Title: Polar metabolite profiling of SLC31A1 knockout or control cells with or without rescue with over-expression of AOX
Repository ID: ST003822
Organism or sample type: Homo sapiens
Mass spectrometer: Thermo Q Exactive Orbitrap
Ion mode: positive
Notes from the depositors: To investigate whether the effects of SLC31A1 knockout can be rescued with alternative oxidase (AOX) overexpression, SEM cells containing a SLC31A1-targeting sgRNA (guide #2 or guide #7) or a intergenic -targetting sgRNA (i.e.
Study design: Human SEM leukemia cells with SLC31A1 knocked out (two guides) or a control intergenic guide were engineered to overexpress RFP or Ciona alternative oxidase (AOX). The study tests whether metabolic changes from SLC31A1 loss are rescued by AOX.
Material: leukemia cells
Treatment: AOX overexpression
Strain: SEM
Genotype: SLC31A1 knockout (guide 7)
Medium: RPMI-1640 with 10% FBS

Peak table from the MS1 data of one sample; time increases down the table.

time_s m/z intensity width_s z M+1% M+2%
587 153.066 6.6e4 53 - - -
587 142.050 6.0e4 43 - - -
588 102.128 2.2e5 124 - - -
588 600.049 2.0e5 10 - - -
588 190.071 1.2e5 24 - - -
588 162.055 9.1e4 39 - - -
588 194.045 9.1e4 24 - - -
588 140.126 8.1e4 345 - - -
588 222.097 7.9e4 36 - - -
588 313.143 5.7e4 15 - - -
588 526.140 4.8e4 9 - - -
590 642.029 3.7e5 13 1 37 19
590 174.040 2.9e5 25 - - -
590 128.143 1.6e5 143 - - -
590 235.056 1.4e5 22 - - -
590 292.114 1.4e5 39 - - -
590 473.132 8.0e4 37 - - -
591 306.082 1.6e5 31 - - -
591 148.054 1.2e5 13 - - -
591 509.042 1.2e5 22 - - -
591 425.128 1.1e5 21 - - -
591 332.097 1.0e5 25 - - -
591 361.134 1.0e5 27 - - -
591 752.063 9.9e4 13 - - -
591 74.023 9.6e4 16 - - -
591 202.071 9.4e4 34 - - -
591 374.107 9.2e4 34 - - -
591 97.027 8.0e4 16 - - -
591 253.067 7.8e4 19 - - -
591 279.090 7.7e4 69 - - -
591 178.071 7.6e4 36 - - -
591 512.160 6.1e4 15 - - -
591 154.050 6.1e4 54 - - -
591 188.055 5.8e4 48 - - -
591 107.008 5.7e4 7 - - -
591 215.066 5.6e4 21 - - -
591 469.129 5.2e4 13 - - -
593 625.111 3.3e5 12 - - -
593 239.066 2.7e5 21 - - -
593 877.039 2.0e5 12 1 24 -
593 450.004 1.7e5 16 - - -
593 97.028 1.6e5 15 - - -
593 506.013 1.6e5 28 - - -
593 660.041 1.5e5 10 - - -
593 72.044 1.4e5 15 - - -
593 451.119 1.3e5 21 - - -
593 251.185 1.2e5 131 - - -
593 233.027 1.1e5 13 - - -
593 212.043 1.1e5 10 - - -
593 182.045 1.0e5 18 - - -
593 127.039 8.9e4 31 - - -
593 461.358 7.4e4 37 - - -
594 138.055 3.9e5 16 - - -
594 347.096 3.0e5 13 - - -
594 112.039 2.4e5 33 - - -
594 167.068 1.8e5 15 - - -
594 205.082 1.7e5 10 - - -
594 489.114 1.6e5 10 - - -
594 143.154 1.2e5 430 - - -
594 239.149 1.2e5 106 - - -
594 352.123 1.2e5 22 - - -
594 465.991 1.1e5 25 - - -
594 405.008 1.1e5 15 - - -
594 422.035 1.1e5 13 - - -
594 173.056 1.0e5 27 - - -
594 155.045 8.6e4 40 - - -
594 597.999 8.2e4 19 - - -
594 384.093 7.3e4 10 - - -
594 311.108 6.3e4 10 - - -
594 84.055 6.0e4 7 - - -
594 382.133 5.8e4 9 - - -
594 273.119 5.7e4 6 - - -
596 472.129 3.8e5 109 - - -
596 392.117 2.3e5 31 - - -
596 315.058 1.5e5 13 - - -
596 380.117 1.4e5 42 - - -
596 277.150 1.0e5 15 - - -
596 421.334 8.1e4 39 - - -
596 139.039 7.4e4 10 - - -
596 216.050 6.8e4 36 - - -
597 215.055 3.4e5 13 - - -
597 247.092 2.6e5 9 - - -
597 184.142 2.1e5 9 - - -
597 260.053 1.3e5 12 - - -
597 422.128 1.1e5 18 - - -
597 276.118 1.1e5 16 - - -
597 398.127 8.8e4 37 - - -
597 166.129 8.3e4 12 - - -
597 407.116 6.0e4 25 - - -
597 139.050 5.6e4 140 - - -
597 292.102 5.4e4 32 - - -
597 110.060 5.3e4 15 - - -
597 116.107 4.2e4 7 - - -
599 296.097 4.0e5 39 - - -
599 251.087 3.8e5 10 - - -
599 402.086 3.1e5 10 - - -
599 428.082 3.0e5 6 - - -
599 384.076 2.2e5 10 - - -
599 277.102 2.2e5 10 - - -
599 164.103 2.1e5 15 - - -
599 615.149 2.0e5 12 - - -
599 630.066 1.9e5 16 - - -
599 295.113 1.5e5 21 - - -
599 245.065 1.3e5 78 - - -
599 255.064 1.2e5 12 - - -
599 166.014 1.1e5 21 - - -
599 490.140 1.0e5 22 - - -
599 203.103 9.7e4 18 - - -
599 197.045 9.2e4 18 - - -
599 351.091 9.2e4 36 - - -
599 242.066 8.7e4 30 - - -
599 233.077 8.1e4 33 - - -
599 149.071 7.7e4 37 - - -
599 129.066 7.4e4 15 - - -
599 371.059 7.0e4 24 - - -
599 126.055 6.6e4 40 - - -
599 281.098 4.6e4 15 - - -
600 234.108 2.7e5 22 - - -
600 88.112 1.2e5 126 - - -
600 365.119 8.6e4 20 - - -
600 230.140 7.5e4 129 - - -
600 386.128 5.4e4 48 - - -
600 159.029 5.0e4 17 - - -
600 516.155 3.6e4 14 - - -
602 325.075 3.0e5 24 - - -
602 129.018 3.0e5 24 - - -
602 757.081 1.9e5 12 - - -
602 190.108 1.4e5 244 - - -
602 658.024 1.3e5 17 - - -
602 309.092 6.7e4 32 - - -
602 261.072 3.8e4 9 - - -
603 307.076 9.9e4 23 - - -
603 208.045 8.4e4 55 - - -
603 350.107 7.6e4 74 - - -
603 166.097 7.3e4 274 - - -
603 208.154 5.8e4 12 - - -
603 234.061 5.3e4 55 - - -
605 226.056 1.7e5 11 - - -
605 244.045 1.1e5 14 - - -
605 414.076 1.1e5 12 - - -
605 396.112 9.2e4 104 - - -
605 481.099 8.5e4 23 - - -
605 190.050 8.0e4 486 - - -
605 318.081 7.6e4 59 - - -
605 405.100 6.1e4 70 - - -
605 165.114 5.8e4 215 - - -
605 416.139 5.0e4 35 - - -
605 444.078 4.1e4 8 - - -
606 173.201 2.1e5 707 - - -
606 249.045 1.9e5 14 - - -
606 425.092 5.9e4 62 - - -
606 165.051 5.3e4 20 - - -
606 229.199 5.2e4 357 - - -
606 290.269 3.7e4 20 - - -
608 439.019 1.3e5 12 - - -
608 164.055 1.2e5 14 - - -
608 447.073 9.7e4 56 - - -
608 595.112 7.7e4 21 - - -
608 270.058 6.9e4 9 - - -
608 388.144 6.7e4 32 - - -
608 235.092 6.7e4 18 - - -
608 444.378 4.5e4 33 - - -
609 444.134 2.3e5 59 1 21 -
609 204.050 1.8e5 15 - - -
609 206.066 1.2e5 38 - - -
609 349.134 4.2e4 9 - - -
609 172.116 3.9e4 9 - - -
611 137.046 3.9e5 14 - - -
611 266.087 3.0e5 66 - - -
611 363.053 2.6e5 20 - - -
611 358.097 2.2e5 44 - - -
611 246.061 1.6e5 39 - - -
611 277.139 1.5e5 9 - - -
611 371.035 7.8e4 11 - - -
611 315.070 6.5e4 49 - - -
611 417.064 4.9e4 24 - - -
611 393.290 4.1e4 24 - - -
611 313.052 4.1e4 9 - - -
611 317.086 3.7e4 17 - - -
611 429.062 3.4e4 9 - - -
612 264.071 2.1e5 44 - - -
612 335.096 1.0e5 48 - - -
612 209.003 9.5e4 24 - - -
612 262.103 8.7e4 21 - - -
612 248.124 8.7e4 21 - - -
612 390.063 7.2e4 42 - - -
612 160.133 4.0e4 27 - - -
614 433.094 2.3e5 43 - - -
614 401.070 1.5e5 23 - - -
614 332.060 8.4e4 56 - - -
614 421.096 5.5e4 70 - - -
614 252.993 3.8e4 14 - - -
614 442.099 3.8e4 14 - - -
614 445.977 3.3e4 11 - - -
615 221.077 1.9e5 12 - - -
615 353.107 1.2e5 36 - - -
615 529.082 6.4e4 29 - - -
615 182.078 4.4e4 23 - - -
615 297.060 4.2e4 11 - - -
615 404.059 4.1e4 6 - - -
617 368.081 1.2e5 60 - - -
617 236.076 1.0e5 62 - - -
617 142.026 5.3e4 11 - - -
617 488.003 4.7e4 17 - - -
617 465.085 3.5e4 8 - - -
618 314.108 2.7e5 43 - - -
618 402.123 5.6e4 11 - - -
618 512.160 3.6e4 20 - - -
618 132.121 3.5e4 12 - - -
618 359.059 3.3e4 11 - - -
620 482.113 7.5e4 24 - - -
620 454.154 3.7e4 11 - - -
620 150.998 3.5e4 9 - - -
623 314.074 1.8e5 15 - - -
623 409.111 1.3e5 18 - - -
623 357.055 9.1e4 11 - - -
623 243.026 8.6e4 23 - - -
623 112.050 6.4e4 11 - - -
623 485.053 4.3e4 11 - - -
623 172.024 4.2e4 21 - - -
623 185.165 2.9e4 11 - - -
623 300.038 2.8e4 9 - - -
624 312.092 1.8e5 38 - - -
624 390.102 1.2e5 50 - - -
624 440.102 8.2e4 38 - - -
624 304.102 6.0e4 12 - - -
624 267.091 4.1e4 12 - - -
624 443.121 4.0e4 11 - - -
626 408.112 2.3e5 38 - - -
626 248.087 8.2e4 18 - - -
626 340.122 5.9e4 17 - - -
626 322.112 5.5e4 11 - - -
626 721.503 3.9e4 8 - - -
626 234.097 3.5e4 9 - - -
627 369.053 2.3e5 14 - - -
627 386.094 1.8e5 21 - - -
627 489.085 1.1e5 17 - - -
627 378.102 8.9e4 75 - - -
627 360.054 6.0e4 26 - - -
627 618.146 5.5e4 18 - - -
627 362.107 5.4e4 69 - - -
627 245.027 5.1e4 9 - - -
627 385.086 4.2e4 9 - - -
627 467.100 4.0e4 14 - - -
629 319.076 4.0e5 8 - - -
629 303.082 3.7e5 6 - - -
629 164.103 2.8e5 6 - - -
629 247.093 2.6e5 6 - - -
629 339.102 2.4e5 36 - - -
629 364.097 2.3e5 40 - - -
629 258.110 2.1e5 8 - - -
629 213.087 2.1e5 6 - - -
629 345.042 2.0e5 15 - - -
629 442.118 1.8e5 71 - - -
629 295.113 1.7e5 6 - - -
629 317.047 1.5e5 29 - - -
629 273.072 1.4e5 15 - - -
629 338.119 1.2e5 26 - - -
629 274.103 1.2e5 5 - - -
629 285.071 1.1e5 15 - - -
629 195.077 1.1e5 23 - - -
629 216.087 9.0e4 23 - - -
629 405.112 8.9e4 37 - - -
629 131.053 8.1e4 9 - - -
629 387.102 7.3e4 8 - - -
629 346.087 7.2e4 33 - - -
629 540.157 6.9e4 17 - - -
629 137.071 5.8e4 26 - - -
629 215.066 5.5e4 18 - - -
629 129.066 4.9e4 20 - - -
629 295.084 4.9e4 49 - - -
629 285.094 4.7e4 15 - - -
629 423.123 4.7e4 11 - - -
629 202.180 4.6e4 32 - - -
629 556.148 4.4e4 107 - - -
629 314.087 4.3e4 14 - - -
629 449.103 4.0e4 14 - - -
629 172.116 3.8e4 12 - - -
629 190.200 3.6e4 15 - - -
631 223.075 3.0e5 12 - - -
631 367.097 1.4e5 58 - - -
631 484.129 1.3e5 24 - - -
631 209.077 6.0e4 65 - - -
631 478.062 5.8e4 11 - - -
631 346.056 4.9e4 29 - - -
631 429.061 4.5e4 9 - - -
631 210.197 4.3e4 29 - - -
632 227.055 3.2e5 14 - - -
632 289.054 2.2e5 30 - - -
632 184.049 2.2e5 14 - - -
632 370.133 1.9e5 17 - - -
632 431.078 1.7e5 40 - - -
632 415.084 1.3e5 15 - - -
632 389.129 1.1e5 11 - - -
632 389.069 1.1e5 71 - - -
632 361.076 9.1e4 72 - - -
632 363.032 7.7e4 18 - - -
632 354.102 6.8e4 44 - - -
632 245.076 6.5e4 32 - - -
632 453.086 5.9e4 33 - - -
632 505.118 5.6e4 72 - - -
632 323.060 5.5e4 18 - - -
632 262.139 5.1e4 6 - - -
632 232.043 5.0e4 29 - - -
632 382.096 4.1e4 20 - - -
632 405.064 4.1e4 30 - - -
632 140.034 4.1e4 27 - - -
632 526.140 3.5e4 17 - - -
634 274.056 2.0e5 23 - - -
634 318.092 1.5e5 17 - - -
634 424.108 1.4e5 64 - - -
634 200.056 1.2e5 17 - - -
634 287.039 8.1e4 29 - - -
634 377.070 7.7e4 104 - - -
634 598.141 4.7e4 9 - - -
634 294.118 4.4e4 8 - - -
634 297.060 3.6e4 17 - - -
634 400.107 3.6e4 18 - - -
635 261.072 3.1e5 14 - - -
635 276.071 2.6e5 69 - - -
635 338.071 2.4e5 24 - - -
635 171.005 2.0e5 12 - - -
635 259.045 1.7e5 27 - - -
635 348.091 8.3e4 68 - - -
635 300.092 7.7e4 27 - - -
635 228.050 7.6e4 30 - - -
635 366.101 6.7e4 99 - - -
635 384.112 5.8e4 64 - - -
635 151.039 5.7e4 17 - - -
635 195.029 5.3e4 46 - - -
635 320.097 4.9e4 15 - - -
635 496.110 4.9e4 17 - - -
635 209.044 4.5e4 85 - - -
635 163.075 3.9e4 33 - - -
635 212.032 3.9e4 8 - - -
635 420.112 3.7e4 26 - - -
637 261.060 2.7e5 21 - - -
637 305.049 2.6e5 26 - - -
637 301.053 1.5e5 52 - - -
637 271.044 1.4e5 27 - - -
637 334.076 8.6e4 37 - - -
637 286.055 7.7e4 27 - - -
637 189.039 5.1e4 15 - - -
637 229.034 4.3e4 20 - - -
637 153.018 3.7e4 14 - - -
637 193.013 3.2e4 11 - - -
638 411.112 3.4e5 15 - - -
638 426.123 2.7e5 68 - - -
638 447.018 1.9e5 17 - - -
638 167.034 1.6e5 24 - - -
638 279.071 1.6e5 44 - - -
638 441.065 1.6e5 18 - - -
638 373.074 1.4e5 67 - - -
638 458.022 1.2e5 11 - - -
638 225.039 1.2e5 17 - - -
638 265.055 1.1e5 15 - - -
638 282.082 1.1e5 18 - - -
638 231.050 1.1e5 26 - - -
638 403.084 9.6e4 73 - - -
638 383.117 9.0e4 38 - - -
638 396.093 8.7e4 12 - - -
638 476.033 8.7e4 12 - - -
638 205.082 8.3e4 14 - - -
638 139.039 7.2e4 21 - - -
638 173.044 6.5e4 21 - - -
638 303.070 6.1e4 69 - - -
638 446.021 5.5e4 9 - - -
638 486.125 5.3e4 21 - - -
638 351.009 5.3e4 20 - - -
638 469.000 4.7e4 12 - - -
638 462.978 4.7e4 6 - - -
638 259.056 4.5e4 11 - - -
638 297.021 4.4e4 8 - - -
638 313.052 4.4e4 14 - - -
638 439.019 4.1e4 15 - - -
638 376.096 4.0e4 9 - - -
638 438.122 4.0e4 52 - - -
638 421.108 3.9e4 15 - - -
638 179.034 3.4e4 11 - - -
640 219.050 3.4e5 12 - - -
640 350.071 2.8e5 58 - - -
640 319.063 2.4e5 52 - - -
640 213.040 1.6e5 20 - - -
640 277.055 1.6e5 38 - - -
640 258.061 1.5e5 29 - - -
640 365.105 1.5e5 24 - - -
640 201.040 1.4e5 18 - - -
640 346.123 1.2e5 14 - - -
640 246.985 1.0e5 27 - - -
640 448.119 9.6e4 24 - - -
640 168.011 9.3e4 30 - - -
640 349.087 8.6e4 23 - - -
640 185.045 7.7e4 23 - - -
640 137.023 6.9e4 24 - - -
640 444.100 6.9e4 29 - - -
640 190.035 6.6e4 60 - - -
640 327.070 6.3e4 55 - - -
640 211.024 6.2e4 40 - - -
640 388.086 5.5e4 94 - - -
640 241.067 5.4e4 38 - - -
